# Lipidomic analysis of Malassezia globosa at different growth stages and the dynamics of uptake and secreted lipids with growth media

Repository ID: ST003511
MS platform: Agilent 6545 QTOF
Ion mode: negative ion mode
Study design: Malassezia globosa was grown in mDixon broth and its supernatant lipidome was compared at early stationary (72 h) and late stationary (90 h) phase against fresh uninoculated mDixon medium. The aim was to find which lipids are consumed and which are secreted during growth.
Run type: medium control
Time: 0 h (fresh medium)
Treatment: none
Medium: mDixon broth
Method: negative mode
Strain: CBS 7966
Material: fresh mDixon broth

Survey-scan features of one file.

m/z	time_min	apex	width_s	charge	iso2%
1423.292	19.69	1.1e3	5	-	-
1305.299	19.69	1.0e3	7	-	-
446.320	19.69	9.8e2	16	-	-
115.001	19.70	9.8e2	5	-	-
783.564	19.70	1.9e3	7	-	-
204.997	19.71	1.7e3	6	-	-
191.000	19.71	9.7e2	3	-	-
1422.292	19.71	1.4e3	6	-	-
248.972	19.71	1.3e3	5	-	-
1306.300	19.71	1.3e3	6	-	-
187.003	19.72	2.6e3	5	-	-
233.009	19.72	2.2e3	7	-	-
297.048	19.72	1.1e3	7	-	-
291.051	19.72	1.1e3	3	-	-
219.028	19.73	1.1e3	4	-	-
232.013	19.73	1.6e3	8	-	-
297.154	19.73	1.1e3	11	-	-
415.320	19.74	1.2e3	5	-	-
144.053	19.74	1.1e3	4	-	-
457.300	19.74	1.4e3	8	-	-
429.269	19.74	1.0e3	6	-	-
219.049	19.75	1.5e3	7	-	-
186.007	19.75	1.4e3	6	-	-
415.307	19.75	1.0e3	4	-	-
694.638	19.78	1.4e3	6	1	-
134.865	19.81	1.3e3	6	-	-
415.314	19.82	1.3e3	3	-	-
399.312	19.83	1.0e3	7	-	-
1175.779	19.84	1.5e3	12	-	-
248.960	19.84	1.1e3	4	-	-
235.024	19.85	1.2e3	3	-	-
461.330	19.86	1.1e3	4	1	-
309.175	19.88	1.1e3	28	-	-
223.029	19.90	1.9e3	7	-	-
762.604	19.90	1.0e3	15	-	-
444.320	19.90	9.7e2	6	-	-
190.019	19.90	1.2e3	10	-	-
165.041	19.93	2.5e3	6	-	-
452.295	19.93	1.7e3	2	-	-
172.008	19.93	9.7e2	13	-	-
313.080	19.93	2.1e3	5	1	-
559.329	19.94	1.1e3	5	-	-
532.320	19.95	1.1e3	7	-	-
172.830	19.96	1.0e3	6	-	-
218.053	19.97	1.1e3	2	-	-
128.999	19.97	1.0e3	18	-	-
157.015	19.98	1.1e3	3	-	-
216.016	19.98	1.0e3	4	-	-
118.000	20.00	1.2e3	6	-	-
133.009	20.01	2.0e3	7	-	-
340.205	20.01	1.3e3	6	-	-
557.369	20.01	9.6e2	6	-	-
381.233	20.06	1.2e3	12	-	-
416.326	20.07	1.4e3	20	-	-
530.321	20.07	1.8e3	24	-	-
175.004	20.08	1.6e3	6	-	-
235.024	20.10	9.8e2	8	-	-
461.334	20.10	9.7e2	3	-	-
157.015	20.10	1.3e3	7	-	-
248.971	20.12	1.2e3	3	-	-
129.021	20.12	1.5e3	4	-	-
104.997	20.14	2.0e3	3	-	-
558.331	20.14	9.8e2	15	-	-
156.014	20.15	1.4e3	4	-	-
102.005	20.15	1.1e3	6	-	-
175.874	20.16	1.0e3	13	-	-
444.322	20.17	9.7e2	2	-	-
146.012	20.17	1.5e3	6	-	-
149.004	20.17	9.7e2	6	-	-
104.001	20.19	1.4e3	5	-	-
202.019	20.20	1.7e3	14	-	-
216.016	20.20	1.1e3	11	-	-
413.309	20.20	1.0e3	14	-	-
825.630	20.21	1.2e3	4	-	-
112.007	20.22	2.0e3	3	-	-
490.319	20.22	1.0e3	7	-	-
157.014	20.22	1.6e3	27	-	-
501.307	20.22	1.0e3	5	-	-
234.026	20.24	1.3e3	3	-	-
116.928	20.25	1.6e3	9	-	-
593.131	20.26	1.2e3	6	-	-
460.315	20.26	2.1e3	37	-	-
559.328	20.26	1.1e3	29	-	-
191.016	20.27	2.0e3	3	-	-
429.304	20.27	1.5e3	20	-	-
218.031	20.27	1.2e3	2	-	-
113.003	20.28	1.3e3	14	-	-
1176.783	20.29	1.1e3	13	-	-
118.996	20.30	1.3e3	11	-	-
206.015	20.31	1.4e3	4	-	-
129.022	20.31	1.3e3	2	-	-
154.984	20.31	1.0e3	3	-	-
105.017	20.31	1.2e3	4	-	-
446.320	20.31	9.6e2	5	-	-
415.320	20.32	1.5e3	22	-	-
149.005	20.32	1.5e3	4	-	-
513.330	20.33	1.4e3	2	-	-
312.173	20.33	1.3e3	3	-	-
204.018	20.35	2.1e3	17	-	-
559.311	20.35	1.0e3	5	-	-
235.024	20.36	9.7e2	9	-	-
461.330	20.37	1.3e3	14	-	-
472.315	20.39	1.3e3	8	-	-
459.316	20.40	1.9e3	7	-	-
175.003	20.40	1.9e3	12	-	-
143.901	20.41	2.3e3	8	-	-
747.618	20.41	1.2e3	2	-	-
462.314	20.42	1.5e3	8	-	-
162.007	20.42	1.0e3	7	-	-
147.009	20.43	2.0e3	22	-	-
490.316	20.43	1.1e3	8	-	-
218.929	20.44	1.5e3	11	-	-
248.025	20.45	9.8e2	5	-	-
1495.313	20.45	1.5e3	8	-	-
297.048	20.46	1.6e3	7	1	32
1380.319	20.46	2.6e3	4	1	-
1379.317	20.46	1.6e3	6	-	-
371.067	20.47	1.8e3	5	-	-
1493.312	20.47	1.5e3	6	1	-
1496.310	20.47	1.3e3	7	1	-
173.008	20.47	1.0e3	7	-	-
139.007	20.49	1.8e3	3	-	-
517.321	20.49	1.3e3	7	-	-
219.028	20.49	1.2e3	4	-	-
175.874	20.49	1.1e3	5	-	-
248.972	20.50	1.0e3	6	-	-
156.014	20.53	1.5e3	2	-	-
415.312	20.55	1.3e3	6	-	-
202.999	20.55	9.7e2	6	-	-
1685.394	20.56	1.0e3	5	1	-
219.049	20.56	2.1e3	9	-	-
290.055	20.56	1.2e3	4	-	-
186.007	20.57	2.4e3	7	-	-
233.009	20.57	2.4e3	8	-	-
232.013	20.57	2.3e3	5	-	-
945.196	20.57	1.2e3	5	2	-
185.010	20.57	1.1e3	3	-	-
204.997	20.57	2.7e3	7	-	-
457.301	20.57	1.6e3	5	1	-
291.051	20.57	1.2e3	5	-	-
246.065	20.57	1.1e3	7	-	-
128.002	20.57	1.0e3	6	-	-
313.079	20.58	2.3e3	5	1	-
204.000	20.58	1.4e3	5	-	-
218.053	20.58	1.6e3	7	-	-
415.322	20.59	1.4e3	3	-	-
223.029	20.60	2.4e3	12	-	-
260.007	20.60	1.1e3	6	-	-
783.564	20.60	1.2e3	8	-	-
115.002	20.60	1.1e3	15	-	-
399.313	20.60	1.0e3	4	-	-
429.269	20.60	9.8e2	8	-	-
187.004	20.61	2.6e3	6	-	-
105.017	20.62	2.0e3	6	-	-
284.269	20.63	9.8e2	9	-	-
415.317	20.65	1.2e3	5	-	-
309.174	20.67	9.6e2	2	-	-
132.013	20.71	1.3e3	6	-	-
128.998	20.72	1.3e3	2	-	-
557.367	20.72	1.0e3	3	-	-
543.316	20.73	1.3e3	6	-	-
156.014	20.76	1.2e3	2	-	-
103.002	20.77	2.8e3	6	-	-
145.049	20.77	1.2e3	5	-	-
501.307	20.78	9.7e2	12	-	-
157.012	20.78	1.4e3	18	-	-
839.716	20.79	1.5e3	9	-	-
559.324	20.79	9.9e2	4	-	-
265.149	20.80	1.5e3	17	-	-
146.012	20.82	1.2e3	8	-	-
234.026	20.82	1.0e3	8	-	-
157.015	20.84	1.2e3	3	-	-
118.900	20.86	1.0e3	3	-	-
335.012	20.87	1.2e3	6	-	-
532.318	20.88	1.1e3	9	-	-
461.330	20.90	1.1e3	8	-	-
157.011	20.92	1.2e3	5	-	-
428.307	20.92	9.9e2	6	-	-
163.003	20.92	1.1e3	4	-	-
247.063	20.92	9.8e2	3	-	-
248.971	20.93	1.2e3	7	-	-
191.015	20.93	9.6e2	4	-	-
415.321	20.93	1.6e3	11	-	-
326.188	20.93	1.3e3	5	-	-
162.007	20.95	1.1e3	21	-	-
201.021	20.95	1.1e3	3	-	-
128.998	20.96	1.3e3	3	-	-
761.600	20.98	1.5e3	27	-	-
218.928	20.98	1.4e3	10	-	-
149.004	21.00	1.2e3	5	-	-
247.062	21.01	1.0e3	6	-	-
532.320	21.02	1.0e3	7	-	-
284.269	21.02	9.8e2	3	-	-
147.009	21.03	1.6e3	12	-	-
235.023	21.03	9.8e2	11	-	-
174.007	21.03	1.6e3	12	-	-
248.971	21.03	1.1e3	5	-	-
841.732	21.04	1.6e3	7	-	-
559.326	21.04	1.0e3	7	-	-
116.928	21.05	1.4e3	7	-	-
